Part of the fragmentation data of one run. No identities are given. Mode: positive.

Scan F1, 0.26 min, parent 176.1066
mzs: [70.072, 71.074, 84.087, 98.066, 113.075, 114.059, 116.075, 130.101, 159.080]
intensities: [100, 7, 4, 9, 38, 4, 9, 8, 10]

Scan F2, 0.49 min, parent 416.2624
mzs: [86.102, 132.107, 172.085, 190.098, 208.108, 257.177, 258.157, 275.187, 285.168, 286.157, 287.166, 303.180, 304.181, 305.178, 321.189, 322.192, 323.188]
intensities: [11, 7, 14, 9, 5, 6, 5, 17, 30, 8, 4, 100, 23, 14, 24, 9, 4]

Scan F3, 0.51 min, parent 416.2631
mzs: [86.102, 132.107, 172.087, 257.175, 258.159, 275.184, 285.170, 286.167, 287.165, 303.180, 304.181, 305.178, 319.157, 321.189, 322.190]
intensities: [8, 8, 10, 5, 5, 17, 24, 11, 6, 100, 24, 11, 5, 18, 8]

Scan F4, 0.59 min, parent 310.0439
mzs: [84.086, 84.965, 136.080, 162.056, 201.984, 219.995, 220.998, 238.006, 239.008, 250.024, 256.016]
intensities: [7, 7, 4, 10, 8, 55, 5, 100, 8, 5, 36]

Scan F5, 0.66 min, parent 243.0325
mzs: [116.055, 134.064, 144.050, 162.059, 163.062, 172.012, 185.046, 188.037, 189.013, 190.021, 199.044, 200.006, 208.033, 218.017, 219.995, 226.043, 236.029, 238.005]
intensities: [9, 24, 9, 100, 12, 8, 4, 5, 4, 20, 6, 8, 25, 9, 5, 12, 15, 8]

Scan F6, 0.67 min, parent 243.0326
mzs: [116.055, 133.054, 134.064, 144.050, 162.059, 163.063, 172.009, 185.047, 190.021, 199.045, 200.007, 208.034, 218.017, 219.996, 226.042, 236.026, 238.006]
intensities: [7, 5, 24, 8, 100, 8, 6, 8, 18, 7, 7, 23, 8, 7, 14, 11, 7]

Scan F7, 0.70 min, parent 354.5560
mzs: [86.102, 132.106, 134.064, 162.059, 163.061, 185.046, 190.027, 199.043, 200.004, 208.047, 218.016, 219.996, 221.038, 230.043, 236.026, 238.005, 239.010, 254.036, 256.015, 280.015]
intensities: [21, 38, 8, 100, 8, 5, 4, 35, 4, 55, 7, 14, 4, 5, 6, 28, 6, 13, 10, 7]

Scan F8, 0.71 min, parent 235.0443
mzs: [84.049, 98.980, 104.054, 116.055, 132.048, 133.056, 134.064, 144.057, 146.062, 154.054, 156.030, 160.044, 161.047, 162.058, 163.061, 168.053, 174.047, 175.044, 176.049, 177.055, 184.037, 188.038, 189.044, 190.045, 191.046, 192.054, 193.058, 202.038, 203.942, 204.042, 209.057, 210.064, 216.944, 220.046, 222.028, 228.017]
intensities: [7, 6, 12, 7, 21, 11, 100, 8, 10, 14, 8, 28, 12, 56, 17, 12, 13, 6, 22, 31, 6, 84, 10, 11, 13, 61, 10, 18, 8, 14, 6, 25, 6, 23, 11, 6]

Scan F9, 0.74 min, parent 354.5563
mzs: [86.102, 120.086, 132.107, 134.065, 162.059, 163.062, 185.045, 190.027, 199.043, 201.984, 208.047, 219.996, 221.038, 226.042, 230.044, 236.027, 238.004, 239.009, 254.037, 256.015, 280.019]
intensities: [16, 5, 28, 10, 100, 13, 10, 5, 36, 4, 66, 14, 5, 5, 7, 6, 32, 4, 20, 13, 9]

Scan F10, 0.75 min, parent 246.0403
mzs: [72.086, 84.050, 84.087, 86.101, 100.080, 112.055, 116.056, 116.077, 117.057, 120.085, 130.091, 134.063, 135.067, 144.053, 145.052, 158.095, 162.058, 163.062, 164.064, 172.011, 184.098, 186.048, 189.017, 189.040, 190.021, 191.027, 193.006, 201.042, 208.033, 209.034, 218.016, 219.995, 226.044, 227.046, 238.008, 246.041]
intensities: [9, 21, 16, 12, 10, 7, 14, 12, 10, 26, 8, 22, 12, 11, 7, 10, 100, 64, 9, 16, 24, 6, 7, 8, 12, 10, 6, 7, 22, 15, 9, 9, 21, 7, 7, 16]

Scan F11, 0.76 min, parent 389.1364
mzs: [120.085, 121.089, 131.054, 149.064, 162.059, 166.090, 167.093]
intensities: [100, 11, 4, 6, 7, 66, 7]

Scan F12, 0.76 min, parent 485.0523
mzs: [98.980, 116.989, 162.059, 163.061, 201.984, 210.008, 219.995, 220.998, 236.027, 237.015, 238.006, 239.011, 245.033, 246.038, 250.006, 254.036, 256.015, 257.021, 259.012, 262.004, 262.039, 280.016, 281.020, 298.027, 355.022, 365.013, 366.015, 381.038, 383.021, 384.024, 399.048, 401.030, 402.036, 403.036, 425.032, 443.041]
intensities: [6, 5, 21, 6, 4, 6, 39, 7, 4, 5, 72, 6, 5, 13, 4, 6, 29, 5, 9, 19, 10, 51, 6, 12, 6, 19, 5, 9, 100, 26, 4, 63, 15, 6, 7, 6]

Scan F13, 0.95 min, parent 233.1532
mzs: [70.071, 72.087, 74.065, 84.086, 86.102, 110.076, 130.070, 158.931, 168.928, 184.976, 194.910, 198.935, 216.944]
intensities: [24, 23, 26, 30, 36, 20, 31, 21, 19, 17, 20, 69, 100]

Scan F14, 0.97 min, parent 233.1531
mzs: [74.067, 84.086, 86.100, 139.023, 155.063, 174.988, 175.125, 193.919, 198.933, 208.926, 216.945]
intensities: [35, 39, 33, 25, 25, 29, 38, 26, 83, 24, 100]

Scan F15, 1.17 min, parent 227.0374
mzs: [70.072, 84.962, 91.059, 103.059, 117.062, 118.071, 120.085, 128.054, 129.053, 130.070, 136.957, 138.967, 145.055, 146.064, 147.069, 148.043, 156.982, 162.061, 163.060, 166.961, 172.043, 174.989, 183.051, 184.008, 184.974, 185.011, 192.052, 200.948, 202.023, 202.986, 204.001, 220.033, 222.012, 224.024]
intensities: [15, 8, 5, 6, 9, 11, 13, 35, 7, 8, 5, 19, 10, 100, 11, 6, 20, 8, 10, 10, 8, 48, 8, 9, 40, 6, 26, 8, 17, 5, 7, 30, 10, 5]

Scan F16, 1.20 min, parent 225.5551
mzs: [84.088, 91.060, 107.055, 116.054, 117.058, 118.069, 120.085, 128.054, 129.052, 130.070, 132.087, 134.064, 138.969, 143.078, 144.048, 145.056, 146.064, 147.069, 148.043, 149.047, 156.978, 162.060, 163.064, 172.045, 174.023, 174.989, 176.988, 183.048, 184.008, 184.971, 192.051, 202.022, 205.003, 220.030]
intensities: [7, 7, 5, 8, 5, 10, 24, 35, 7, 10, 18, 18, 20, 5, 12, 10, 100, 10, 6, 6, 18, 54, 7, 12, 5, 55, 6, 16, 6, 37, 18, 15, 5, 25]

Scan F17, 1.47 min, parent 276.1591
mzs: [86.103, 116.076, 136.080, 198.935, 216.944, 234.955, 235.954, 236.956, 252.964]
intensities: [5, 5, 12, 9, 26, 100, 9, 8, 31]

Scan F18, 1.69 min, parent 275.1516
mzs: [91.059, 100.080, 118.091, 121.070, 136.080, 198.936, 216.944, 217.941, 234.955, 235.954, 236.952, 252.965]
intensities: [4, 9, 10, 4, 18, 15, 20, 4, 100, 9, 4, 22]

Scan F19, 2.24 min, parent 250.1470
mzs: [110.075, 132.083, 137.064, 144.088, 154.071, 156.083, 172.077, 174.990, 179.072, 198.933, 216.943, 230.925, 234.955, 235.958]
intensities: [5, 6, 64, 5, 5, 6, 6, 9, 8, 9, 20, 6, 100, 8]

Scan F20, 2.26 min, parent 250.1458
mzs: [86.102, 107.056, 129.105, 137.064, 138.069, 144.084, 148.084, 156.977, 172.079, 174.985, 198.934, 216.945, 234.955, 235.952]
intensities: [6, 8, 7, 69, 6, 13, 7, 5, 8, 5, 11, 20, 100, 5]

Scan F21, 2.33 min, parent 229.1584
mzs: [70.071, 72.088, 84.085, 86.102, 107.055, 110.078, 116.075, 117.079, 123.049, 130.090, 149.064, 174.986, 200.950]
intensities: [35, 24, 4, 54, 5, 4, 100, 6, 4, 6, 7, 5, 6]

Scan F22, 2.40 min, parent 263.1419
mzs: [70.071, 84.050, 84.086, 86.102, 107.054, 110.075, 115.059, 118.068, 120.088, 122.039, 133.029, 136.069, 137.064, 142.070, 145.031, 170.064, 171.066, 177.063, 179.075, 188.077, 189.077, 195.027, 197.043, 213.035, 215.056, 216.945, 222.006, 230.041, 234.955, 235.956, 240.021, 244.939, 250.145, 252.964, 258.027, 259.041]
intensities: [16, 10, 10, 10, 26, 8, 10, 8, 7, 9, 9, 6, 100, 16, 8, 58, 12, 8, 9, 24, 6, 6, 31, 8, 7, 7, 5, 7, 27, 5, 6, 12, 6, 7, 11, 8]

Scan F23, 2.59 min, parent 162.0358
mzs: [89.043, 105.050, 106.069, 107.054, 116.054, 117.059, 133.056, 134.064, 144.049, 145.053, 146.064, 148.044]
intensities: [34, 5, 7, 13, 100, 13, 9, 34, 64, 12, 5, 4]

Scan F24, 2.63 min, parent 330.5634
mzs: [134.064, 144.049, 162.059, 163.062, 190.053, 192.037, 202.021, 210.048, 220.032, 228.057, 238.042, 246.011, 254.037, 256.052, 264.021, 282.031, 300.042]
intensities: [4, 5, 100, 10, 5, 4, 8, 8, 10, 6, 14, 7, 7, 13, 17, 36, 5]

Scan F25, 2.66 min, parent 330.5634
mzs: [144.049, 162.059, 163.063, 190.054, 192.036, 202.021, 210.047, 220.032, 228.057, 236.028, 238.042, 246.011, 254.037, 256.052, 264.021, 282.031, 300.041]
intensities: [4, 100, 10, 5, 4, 9, 8, 11, 6, 4, 14, 7, 7, 12, 18, 35, 5]

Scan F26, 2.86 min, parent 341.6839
mzs: [70.070, 84.086, 86.102, 93.049, 110.076, 111.078, 116.075, 120.055, 120.085, 130.091, 132.106, 136.082, 141.107, 147.055, 155.121, 156.081, 159.081, 162.058, 166.065, 169.080, 176.061, 177.063, 178.054, 187.076, 212.097, 221.105, 241.082, 249.102, 252.114, 267.114, 280.160, 282.035, 296.145, 300.026, 306.119, 324.135]
intensities: [10, 9, 41, 8, 100, 6, 9, 6, 13, 12, 7, 6, 7, 6, 6, 11, 6, 53, 6, 6, 6, 5, 32, 9, 7, 13, 6, 8, 7, 12, 6, 7, 6, 6, 15, 25]

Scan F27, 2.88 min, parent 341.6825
mzs: [70.071, 72.085, 83.066, 84.085, 86.102, 102.058, 110.076, 111.077, 116.076, 127.090, 129.106, 130.055, 130.092, 136.082, 137.064, 141.106, 159.080, 162.060, 166.090, 175.124, 176.077, 177.058, 178.056, 187.045, 223.161, 227.103, 235.087, 236.132, 249.099, 252.110, 253.101, 256.055, 267.113, 282.028, 306.125, 324.134]
intensities: [10, 6, 10, 14, 29, 6, 100, 6, 17, 6, 12, 6, 12, 9, 14, 7, 7, 20, 10, 7, 6, 7, 8, 6, 6, 5, 6, 7, 9, 13, 9, 7, 7, 8, 11, 16]

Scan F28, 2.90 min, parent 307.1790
mzs: [70.071, 82.071, 84.086, 86.102, 95.064, 110.076, 112.091, 120.084, 128.076, 130.071, 137.064, 138.068, 146.067, 156.085, 170.100, 175.124, 176.085, 179.075, 203.036, 221.050, 263.906, 264.215, 301.086, 305.155, 307.181]
intensities: [100, 5, 11, 13, 7, 16, 88, 5, 24, 5, 37, 6, 5, 5, 12, 11, 5, 6, 7, 5, 4, 6, 5, 8, 13]

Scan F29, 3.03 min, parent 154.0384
mzs: [102.052, 104.054, 105.051, 117.060, 118.067, 128.053, 129.061, 130.069, 132.048, 133.055, 134.028, 144.051, 145.057, 146.064]
intensities: [15, 12, 7, 7, 4, 72, 100, 40, 42, 10, 5, 7, 5, 49]

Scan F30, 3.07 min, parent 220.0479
mzs: [84.087, 84.964, 91.059, 105.051, 107.056, 110.077, 117.060, 118.069, 120.086, 128.053, 129.053, 130.070, 131.087, 132.053, 145.056, 146.065, 147.066, 156.059, 157.063, 160.026, 162.058, 169.031, 174.025, 174.989, 183.027, 184.008, 184.054, 192.035, 199.066, 202.021, 203.027, 204.039]
intensities: [8, 5, 7, 5, 15, 10, 5, 9, 5, 31, 10, 14, 4, 6, 12, 100, 7, 49, 4, 16, 13, 12, 24, 6, 12, 11, 9, 9, 5, 33, 4, 6]

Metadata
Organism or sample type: Mus musculus
MS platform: impact
Study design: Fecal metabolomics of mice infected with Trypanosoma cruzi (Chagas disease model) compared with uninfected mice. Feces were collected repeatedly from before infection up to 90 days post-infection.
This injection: material: feces; extract: 50% methanol; latitude and longitude as deposited: 32.84 N, 117.26 W; treatment: uninfected control; infection phase: post; time: day 21 post-infection; method: LC-MS C18 positive ESI, maXis Impact; health: healthy
